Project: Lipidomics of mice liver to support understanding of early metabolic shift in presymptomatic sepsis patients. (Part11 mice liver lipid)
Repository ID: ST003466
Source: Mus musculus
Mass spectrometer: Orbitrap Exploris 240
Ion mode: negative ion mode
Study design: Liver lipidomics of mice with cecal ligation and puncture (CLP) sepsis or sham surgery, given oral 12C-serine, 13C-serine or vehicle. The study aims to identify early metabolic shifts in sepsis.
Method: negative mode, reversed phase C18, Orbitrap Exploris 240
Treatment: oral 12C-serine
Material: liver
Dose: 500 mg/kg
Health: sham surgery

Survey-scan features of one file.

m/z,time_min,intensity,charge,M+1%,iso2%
219.845,10.62,5.0e5,-,-,-
207.837,10.67,3.3e5,-,-,-
205.840,10.67,3.2e5,-,-,-
777.473,10.85,3.1e5,1,46,11
810.526,10.87,9.0e5,1,46,14
742.539,10.88,7.8e6,1,46,12
872.496,10.88,5.2e5,1,52,15
878.513,10.88,2.9e5,1,47,-
818.591,10.88,2.6e5,1,49,15
249.978,10.89,4.7e5,1,9,-
235.926,10.89,3.2e5,-,-,-
778.338,10.89,2.8e5,-,-,-
940.484,10.91,3.5e5,-,-,-
856.607,10.92,3.9e6,1,53,15
299.002,10.92,6.4e5,-,-,-
924.594,10.92,5.1e5,1,52,16
750.544,10.96,5.1e5,1,45,14
774.544,11.00,4.0e5,1,60,-
341.049,11.02,3.8e5,-,-,-
868.607,11.21,3.3e5,1,53,19
780.554,11.55,3.8e5,1,49,-
249.978,11.66,7.2e5,1,7,-
235.926,11.66,5.4e5,-,-,-
239.949,11.66,5.1e5,-,-,-
225.897,11.66,4.5e5,-,-,-
215.868,11.66,4.3e5,-,-,-
217.865,11.66,2.8e5,-,-,-
844.607,11.67,4.2e5,1,55,16
792.554,11.72,2.6e5,-,-,-
768.554,11.73,1.2e6,1,48,13
751.547,11.86,2.7e5,1,26,-
750.544,11.89,5.6e5,-,-,-
829.643,11.99,3.8e5,1,56,19
780.554,12.03,5.6e5,1,49,14
806.591,12.11,3.4e5,1,46,15
440.889,12.28,2.9e5,-,-,-
855.659,12.46,3.4e5,1,61,-
900.594,12.49,2.9e5,-,-,-
832.607,12.50,1.9e6,1,48,15
304.914,12.81,8.1e5,-,-,-
288.936,12.87,2.6e5,-,-,-
882.622,12.88,3.3e5,-,-,-
752.341,13.09,4.8e5,1,42,94
753.473,13.09,4.6e5,1,48,14
681.512,13.10,8.2e5,1,37,10
749.499,13.10,5.2e5,1,41,-
325.184,13.10,3.0e5,1,21,-
794.570,13.15,2.8e5,1,42,-
858.622,13.19,1.8e6,1,52,15
493.242,13.19,1.1e6,1,25,-
744.554,13.19,9.5e5,1,45,10
926.610,13.19,4.2e5,1,51,16
778.356,13.20,3.5e5,1,38,100
707.527,13.21,7.6e5,1,44,11
779.489,13.21,5.4e5,1,45,14
775.515,13.21,5.0e5,1,47,11
770.570,13.22,5.7e5,1,53,14
662.573,13.22,4.3e5,1,45,11
1185.734,13.23,2.6e5,1,66,31
843.660,13.26,7.7e5,1,55,14
794.570,13.27,2.4e6,1,48,14
862.557,13.27,3.7e5,1,61,20
820.585,13.27,3.6e5,1,45,17
817.644,13.28,4.8e5,1,43,15
778.575,13.39,3.6e5,1,49,16
802.575,13.40,3.2e5,1,58,20
202.079,13.59,1.6e6,1,16,-
915.632,13.59,4.4e5,1,72,55
203.087,13.59,4.0e5,-,-,-
778.574,13.59,3.3e5,1,46,-
676.589,13.59,2.9e5,1,38,-
857.675,13.60,1.5e7,1,55,16
925.662,13.60,3.2e6,1,55,18
993.649,13.60,1.0e6,1,56,20
847.646,13.60,7.9e5,1,65,43
987.632,13.60,6.9e5,1,48,23
299.002,13.60,6.6e5,1,8,-
491.359,13.60,5.7e5,1,33,10
346.018,13.60,4.7e5,1,13,-
1061.637,13.60,4.4e5,1,56,-
1055.620,13.60,4.3e5,1,59,23
874.665,13.60,4.2e5,1,46,-
494.245,13.60,3.1e5,-,-,-
1123.607,13.60,3.0e5,1,47,-
983.618,13.61,2.7e5,1,70,61
831.659,13.62,7.4e6,1,51,16
899.646,13.62,1.5e6,1,50,17
967.634,13.62,6.0e5,1,40,-
607.328,13.62,4.6e5,-,-,-
961.617,13.62,3.6e5,1,47,-
821.630,13.63,3.6e5,1,53,44
729.473,13.64,4.9e5,1,46,-
725.499,13.64,4.0e5,1,47,-
657.512,13.64,3.4e5,1,41,-
860.638,13.66,3.8e5,1,52,17
683.528,13.70,6.5e5,1,36,9
751.515,13.70,4.1e5,1,54,12
755.489,13.71,3.4e5,1,48,14
709.543,13.77,3.6e5,1,42,12
664.588,13.81,3.6e6,1,47,12
654.560,13.81,2.1e6,1,62,39
732.576,13.81,1.2e6,1,44,10
638.573,13.81,1.1e6,1,42,11
677.566,13.81,8.5e5,1,44,14
628.544,13.81,6.3e5,1,40,34
778.567,13.81,2.8e5,1,65,27
772.586,13.81,2.6e5,1,48,-
706.560,13.82,3.5e5,1,51,-
854.672,13.83,1.4e6,1,56,16
844.643,13.83,6.1e5,1,48,41
922.659,13.83,4.3e5,1,61,12
527.447,13.84,3.3e5,1,40,-
828.656,13.85,9.6e5,1,49,15
818.628,13.85,3.9e5,1,54,38
896.643,13.85,2.8e5,1,55,-
690.604,13.89,5.4e6,1,47,11
680.575,13.89,3.0e6,1,58,39
707.594,13.89,1.9e6,1,47,11
758.591,13.89,1.7e6,1,49,11
703.581,13.89,1.4e6,1,46,14
804.581,13.89,4.7e5,1,66,30
664.588,13.91,1.9e6,1,47,11
654.560,13.91,1.2e6,1,44,33
732.575,13.91,6.8e5,1,48,8
677.567,13.91,5.5e5,1,44,10
845.675,13.94,1.1e6,1,51,16
913.662,13.94,2.7e5,1,54,19
678.604,14.10,1.7e6,1,48,11
668.575,14.10,9.6e5,1,60,38
695.594,14.10,6.8e5,1,47,12
691.581,14.10,6.3e5,1,58,13
746.591,14.10,5.1e5,1,49,12
652.588,14.12,5.5e5,1,47,9
642.560,14.12,3.0e5,1,39,37
678.604,14.21,5.5e5,1,46,10
668.575,14.21,3.0e5,-,-,-
859.690,14.22,2.1e6,1,49,15
927.678,14.22,5.4e5,1,59,16
685.543,14.25,4.6e5,1,39,10
757.505,14.25,4.6e5,1,47,13
753.531,14.25,3.8e5,1,47,11
378.918,14.35,5.0e5,-,-,-
781.507,14.35,4.4e5,1,44,34
310.931,14.35,4.4e5,-,-,-
692.619,14.36,2.8e7,1,48,12
682.591,14.36,1.1e7,1,55,42
709.609,14.36,6.6e6,1,49,14
202.079,14.36,2.2e6,1,12,-
806.596,14.36,1.6e6,1,61,21
1330.212,14.36,5.2e5,1,84,60
771.478,14.36,3.5e5,1,51,76
646.613,14.36,2.9e5,-,-,-
760.607,14.37,7.4e6,1,50,12
705.597,14.37,4.3e6,1,50,14
762.581,14.37,5.6e5,1,58,21
203.087,14.37,5.5e5,-,-,-
514.893,14.37,3.4e5,-,-,-
446.906,14.37,3.0e5,-,-,-
718.616,14.38,3.0e5,1,42,-
666.604,14.40,6.7e6,1,46,12
656.575,14.40,2.7e6,1,43,33
734.591,14.40,1.9e6,1,51,9
679.581,14.40,1.4e6,1,48,15
242.943,14.40,6.7e5,1,11,-
780.581,14.40,5.7e5,1,50,18
856.688,14.40,2.9e5,1,59,-
694.635,14.55,4.9e5,1,42,13
680.620,14.65,1.2e6,1,47,11
670.591,14.65,6.4e5,1,42,34
697.610,14.65,5.1e5,1,47,11
693.597,14.65,4.9e5,1,53,13
748.607,14.65,3.6e5,1,49,8
694.635,14.89,2.2e6,1,47,13
684.606,14.89,1.2e6,1,43,39
707.613,14.89,9.2e5,1,50,14
711.625,14.89,9.1e5,1,47,14
762.622,14.89,7.3e5,1,47,10
808.612,14.89,2.6e5,1,69,27
1421.949,15.17,7.4e5,1,85,41
1447.965,15.22,2.3e6,1,89,44
1469.946,15.22,7.9e5,1,91,44
1473.980,15.28,2.8e5,1,90,41
1449.980,15.44,8.7e5,1,88,42
1471.962,15.45,2.9e5,1,92,53
231.932,20.19,2.6e5,-,-,-
333.938,20.83,3.3e5,-,-,-
265.951,20.91,2.7e5,-,-,-
238.932,20.95,4.7e5,-,-,-
374.906,20.95,4.4e5,-,-,-
367.906,20.95,3.6e5,1,17,-
306.919,20.97,6.3e5,-,-,-
646.856,20.99,6.5e5,-,-,-
578.869,20.99,6.0e5,1,13,37
510.881,20.99,5.7e5,1,9,-
442.894,20.99,4.5e5,-,-,-
714.843,21.00,5.3e5,-,-,-
782.830,21.00,3.8e5,-,-,-
850.818,21.00,3.3e5,1,15,35
838.853,21.01,3.1e5,-,-,-
248.960,21.02,3.1e6,1,5,-
316.948,21.02,2.7e6,1,8,3
520.910,21.02,2.3e6,1,11,3
588.897,21.02,2.2e6,1,11,5
452.922,21.02,2.2e6,1,8,3
384.935,21.02,2.0e6,1,7,4
656.885,21.02,1.6e6,1,18,7
362.941,21.02,1.5e6,1,16,12
724.872,21.02,1.3e6,1,13,7
202.079,21.02,1.1e6,1,20,-
294.953,21.02,1.0e6,1,16,13
792.859,21.02,8.7e5,1,13,10
604.871,21.02,7.5e5,-,-,-
860.847,21.02,7.0e5,1,14,-
672.858,21.02,6.7e5,-,-,-
430.928,21.02,5.2e5,1,17,15
566.903,21.02,4.9e5,1,36,18
928.834,21.02,4.6e5,1,17,-
468.896,21.02,4.5e5,-,-,-
498.915,21.02,4.3e5,1,29,-
876.821,21.02,4.1e5,-,-,-
702.877,21.02,4.0e5,1,32,22
770.865,21.02,3.5e5,1,36,21
203.087,21.02,3.4e5,-,-,-
343.995,21.02,3.1e5,-,-,-
371.901,21.02,3.1e5,-,-,-
996.822,21.02,2.8e5,-,-,-
944.808,21.02,2.7e5,-,-,-
536.884,21.03,6.5e5,-,-,-
740.846,21.03,5.5e5,-,-,-
718.854,21.03,5.2e5,1,22,-
808.834,21.03,5.1e5,-,-,-
786.841,21.03,4.8e5,1,32,14
634.890,21.03,4.6e5,1,33,32
854.829,21.03,4.0e5,1,29,-
922.816,21.03,2.8e5,1,41,-
582.880,21.04,6.6e5,1,14,-
514.893,21.04,5.7e5,-,-,-
226.966,21.05,1.0e6,1,13,16
378.918,21.05,6.5e5,-,-,-
650.867,21.05,5.5e5,-,-,-
446.905,21.05,5.0e5,-,-,-
310.931,21.05,3.8e5,-,-,-
235.926,21.07,6.3e5,-,-,-
322.904,21.08,2.6e5,-,-,-
254.917,21.11,3.2e5,-,-,-
249.978,21.20,6.0e5,-,-,-
239.949,21.20,3.1e5,-,-,-
235.926,21.48,1.0e6,-,-,-
249.978,21.48,9.6e5,1,7,-
239.949,21.48,6.9e5,-,-,-
225.897,21.48,6.5e5,-,-,-
215.868,21.48,5.3e5,-,-,-
217.866,21.48,3.4e5,-,-,-
